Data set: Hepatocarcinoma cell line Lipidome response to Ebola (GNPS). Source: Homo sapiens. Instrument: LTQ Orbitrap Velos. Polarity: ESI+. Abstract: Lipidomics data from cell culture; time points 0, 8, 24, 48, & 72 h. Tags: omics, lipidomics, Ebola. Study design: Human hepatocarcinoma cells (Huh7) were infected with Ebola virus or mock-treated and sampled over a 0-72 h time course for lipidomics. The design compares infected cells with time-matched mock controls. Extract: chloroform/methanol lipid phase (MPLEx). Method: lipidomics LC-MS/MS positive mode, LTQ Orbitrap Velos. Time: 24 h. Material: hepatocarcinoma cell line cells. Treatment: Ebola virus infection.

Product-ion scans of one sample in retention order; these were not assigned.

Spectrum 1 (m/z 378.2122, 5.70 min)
97.0744:632 113.0385:569 115.0249:594 123.1294:477
141.0762:339 157.1810:378 248.1822:454 321.1804:438
322.1864:590 327.2065:203 343.2675:180 359.2758:187
360.3749:966 361.2413:999

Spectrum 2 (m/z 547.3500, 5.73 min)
221.2322:98 311.3136:113 362.3903:140 417.3650:199
459.4963:169 487.4426:368 488.3612:119 489.3801:142
503.4625:90 511.4273:173 528.5930:136 529.4133:999
530.4131:679 538.7562:146

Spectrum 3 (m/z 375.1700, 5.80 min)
263.0474:263 319.1100:972 375.1729:999

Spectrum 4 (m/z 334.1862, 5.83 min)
101.0882:359 109.1098:161 113.0864:191 115.1254:207
149.0752:300 157.0424:221 167.0867:297 169.1213:310
171.1284:147 243.0044:155 274.2295:173 299.1943:229
316.2358:838 317.1452:999

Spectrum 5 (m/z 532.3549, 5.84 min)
431.2363:237 487.3191:999 515.2966:56

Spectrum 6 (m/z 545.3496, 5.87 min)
269.3136:342 279.3366:250 284.8613:234 299.3342:233
328.3810:236 339.1983:392 397.2902:216 403.1023:189
415.2455:659 457.5172:196 487.3812:195 510.5057:227
527.4766:882 528.3733:999

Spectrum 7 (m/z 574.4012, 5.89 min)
137.1013:95 315.1372:91 383.1178:153 401.2155:146
444.3302:127 487.4385:107 497.2857:134 499.4513:118
516.3861:100 521.3974:103 539.2521:926 555.8682:290
556.6328:544 557.3607:999

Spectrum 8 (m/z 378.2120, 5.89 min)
97.1303:385 101.1108:194 111.0580:222 113.1194:357
115.0832:417 141.1237:310 155.1300:198 157.2043:284
248.1971:320 321.0486:153 322.2218:254 359.4448:191
360.2861:999 361.2630:566

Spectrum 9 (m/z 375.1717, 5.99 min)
263.0472:469 319.1098:999 375.1727:602

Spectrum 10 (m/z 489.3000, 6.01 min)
91.0160:31 108.0162:34 117.8459:37 152.0419:32
319.1014:39 320.1119:64 321.1130:90 375.1768:56
376.1762:619 377.1787:999 429.2459:35 432.2387:96
433.2425:339 462.0654:31

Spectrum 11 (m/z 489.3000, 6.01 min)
376.2346:73 377.1883:101 431.4464:63 432.3438:405
433.2714:999 471.2888:41

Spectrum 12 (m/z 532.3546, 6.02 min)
431.1909:246 487.2664:999 515.3481:178

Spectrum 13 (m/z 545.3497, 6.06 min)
172.1908:215 237.1439:242 239.1856:192 254.0386:308
310.0848:241 315.1921:158 403.3764:178 415.2553:277
499.3589:215 500.6943:214 510.5424:266 517.3738:207
527.4100:999 528.5776:306

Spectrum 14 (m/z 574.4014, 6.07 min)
265.2870:103 383.3019:103 401.3199:99 444.4467:168
487.3166:257 488.3659:298 497.1489:130 499.2899:119
511.7066:117 521.4333:157 529.4738:170 539.3732:386
556.3901:430 557.3810:999

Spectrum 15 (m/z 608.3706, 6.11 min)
379.6878:90 420.3626:121 434.3052:88 463.7787:109
477.2336:191 478.3038:189 533.0878:103 548.4750:190
552.3367:117 571.7381:121 573.4548:223 589.5400:301
590.4595:512 591.4989:999

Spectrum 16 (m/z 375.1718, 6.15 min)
263.0473:471 319.1099:999 375.1728:615

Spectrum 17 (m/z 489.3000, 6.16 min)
136.0043:35 137.8645:32 154.0365:33 173.9354:34
189.1121:36 320.1143:149 321.1166:113 355.8598:35
375.1426:78 375.1789:85 376.1763:612 377.1789:999
432.2257:43 433.2414:193

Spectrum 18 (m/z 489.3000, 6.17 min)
376.1743:57 377.1622:107 432.2898:346 433.2333:999

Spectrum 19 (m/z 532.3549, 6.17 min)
319.1103:35 375.1728:999 431.2355:805 487.2979:295
532.3569:53

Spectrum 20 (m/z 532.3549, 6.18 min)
431.2186:233 487.2980:999 515.3416:54

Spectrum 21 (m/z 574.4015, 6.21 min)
157.1513:111 211.0996:104 277.1922:112 353.3169:188
381.4560:117 444.1913:87 445.3773:97 486.5105:109
514.4031:126 539.3656:662 555.8106:104 556.5151:262
557.3481:999 565.1020:97

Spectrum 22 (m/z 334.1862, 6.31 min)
97.0932:409 99.1087:245 113.1465:257 115.0842:134
123.1509:124 149.1411:204 157.1263:234 167.0886:150
169.0802:218 171.2237:302 204.1771:128 315.7305:148
316.3601:999 317.2322:789

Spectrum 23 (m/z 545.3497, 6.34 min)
255.1449:97 401.3785:98 415.3398:154 457.4243:124
485.3210:252 486.5604:107 487.4490:133 499.4881:96
501.4211:101 509.4394:182 510.4897:218 526.4755:207
527.5009:999 528.5032:517

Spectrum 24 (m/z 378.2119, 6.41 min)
95.1147:181 97.1269:396 99.0846:509 101.0982:237
113.0460:264 115.0836:471 123.1598:239 141.1292:310
157.1324:324 248.2404:437 342.2593:192 359.3696:186
360.3246:999 361.2947:512

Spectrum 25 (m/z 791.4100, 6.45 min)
199.1160:326 201.1217:186 343.1996:999 574.3580:42
585.2357:88 645.3468:211 647.3666:78 716.4347:795
759.4480:33

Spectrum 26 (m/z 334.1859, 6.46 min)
101.1081:218 109.0976:249 113.1517:229 123.1525:124
157.0615:258 167.1148:169 169.1066:387 171.1658:210
203.0497:135 204.1349:127 298.2892:161 299.1114:235
316.1610:999 317.2741:977

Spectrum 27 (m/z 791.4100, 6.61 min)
199.1358:352 201.1538:175 343.2413:999 574.4189:39
645.3876:185 647.3705:59 716.4487:833

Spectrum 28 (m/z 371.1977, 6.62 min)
83.0933:67 101.0734:59 159.0106:498 165.0136:80
211.0224:72 215.0465:999 315.1314:71 353.2245:53

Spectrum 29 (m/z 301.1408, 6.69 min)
183.1983:73 199.1377:65 213.1993:82 240.2771:356
241.1632:554 242.1601:66 243.1907:174 245.1763:229
255.2353:193 259.1627:150 269.1863:116 273.2076:103
283.1833:999 284.1639:203

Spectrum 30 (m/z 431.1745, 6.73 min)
159.1514:50 215.1280:143 241.2046:147 243.2224:61
271.2010:388 279.1068:173 319.0266:192 335.1584:979
335.8854:31 353.1345:76 375.1072:999 375.8486:32
413.2998:89 414.2809:36
